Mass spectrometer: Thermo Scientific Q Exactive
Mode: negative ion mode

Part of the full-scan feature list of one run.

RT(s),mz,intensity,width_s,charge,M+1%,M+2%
337,414.955,4.5e4,5,-,-,-
338,294.960,9.1e4,14,-,-,-
338,212.957,5.3e4,3,-,-,-
338,768.812,3.7e4,6,-,-,-
338,99.047,5.4e4,12,-,-,-
339,418.974,1.8e5,9,-,-,-
339,136.017,6.0e4,10,-,-,-
339,127.076,5.1e4,9,-,-,-
339,153.092,4.8e4,6,-,-,-
339,289.026,3.6e4,10,-,-,-
339,125.024,3.5e4,8,-,-,-
339,227.033,2.8e4,7,-,-,-
339,137.061,8.1e4,5,-,-,-
339,393.213,7.5e4,3,-,-,-
339,495.281,7.5e4,5,-,-,-
339,403.233,7.0e4,6,-,-,-
339,377.218,6.3e4,5,-,-,-
339,435.260,6.3e4,3,-,-,-
339,239.060,6.2e4,8,-,-,-
339,403.264,5.7e4,7,-,-,-
339,232.975,5.4e4,9,-,-,-
339,493.265,5.0e4,5,-,-,-
339,459.260,4.9e4,3,-,-,-
339,195.102,4.8e4,4,-,-,-
339,449.239,4.7e4,5,-,-,-
339,235.121,4.7e4,4,-,-,-
339,245.103,4.4e4,8,-,-,-
339,551.306,4.2e4,3,-,-,-
339,109.030,4.2e4,5,-,-,-
339,151.076,4.1e4,3,-,-,-
339,317.197,4.1e4,5,-,-,-
339,333.192,4.0e4,5,-,-,-
339,329.160,3.9e4,6,-,-,-
339,345.155,3.9e4,3,-,-,-
339,303.145,3.9e4,6,-,-,-
339,184.098,3.7e4,12,-,-,-
339,234.090,3.4e4,3,-,-,-
339,394.878,3.0e4,10,-,-,-
340,159.965,2.6e5,12,-,-,-
340,363.202,2.0e5,4,1,21,-
340,97.066,1.9e5,5,-,-,-
340,150.002,1.6e5,11,-,-,-
340,180.957,1.6e5,5,-,-,-
340,437.239,1.2e5,5,-,-,-
340,391.197,1.2e5,4,-,-,-
340,88.040,1.2e5,9,-,-,-
340,265.075,1.1e5,4,-,-,-
340,205.989,1.1e5,5,-,-,-
340,241.108,1.1e5,5,-,-,-
340,519.347,9.6e4,5,1,36,-
340,182.955,7.5e4,6,-,-,-
340,74.024,7.5e4,5,-,-,-
340,95.050,7.4e4,5,-,-,-
340,346.260,7.2e4,4,-,-,-
340,347.171,7.1e4,5,-,-,-
340,461.275,6.7e4,3,-,-,-
340,335.171,6.5e4,3,-,-,-
340,319.176,6.5e4,5,-,-,-
340,331.176,6.5e4,6,-,-,-
340,139.076,6.5e4,4,-,-,-
340,321.192,6.4e4,3,-,-,-
340,405.213,6.2e4,6,-,-,-
340,92.034,6.2e4,9,-,-,-
340,359.207,6.2e4,4,-,-,-
340,415.233,6.1e4,5,-,-,-
340,435.223,6.0e4,3,-,-,-
340,373.186,6.0e4,3,-,-,-
340,203.092,5.8e4,5,-,-,-
340,173.082,5.5e4,10,-,-,-
340,431.228,5.4e4,3,-,-,-
340,479.285,5.2e4,3,-,-,-
340,379.234,5.1e4,4,-,-,-
340,453.234,5.1e4,4,-,-,-
340,387.202,5.0e4,6,-,-,-
340,331.140,4.9e4,3,-,-,-
340,511.275,4.8e4,2,-,-,-
340,177.092,4.6e4,9,-,-,-
340,225.113,4.4e4,5,-,-,-
340,136.967,4.4e4,4,-,-,-
340,219.087,4.3e4,7,-,-,-
340,401.218,4.3e4,5,-,-,-
340,142.051,4.2e4,8,-,-,-
340,341.197,4.2e4,3,-,-,-
340,473.275,4.1e4,5,-,-,-
340,283.155,4.0e4,5,-,-,-
340,139.051,3.9e4,6,-,-,-
340,271.119,3.9e4,7,-,-,-
340,152.035,3.8e4,10,-,-,-
340,167.066,3.5e4,7,-,-,-
340,135.082,3.4e4,2,-,-,-
340,181.002,3.3e4,2,-,-,-
340,123.048,3.2e4,5,-,-,-
340,389.182,3.2e4,3,-,-,-
340,135.051,3.1e4,9,-,-,-
340,403.197,3.1e4,4,-,-,-
340,301.217,2.9e4,8,-,-,-
340,154.051,2.9e4,8,-,-,-
340,377.181,2.5e4,3,-,-,-
341,216.028,2.0e5,3,-,-,-
341,259.118,1.8e5,5,-,-,-
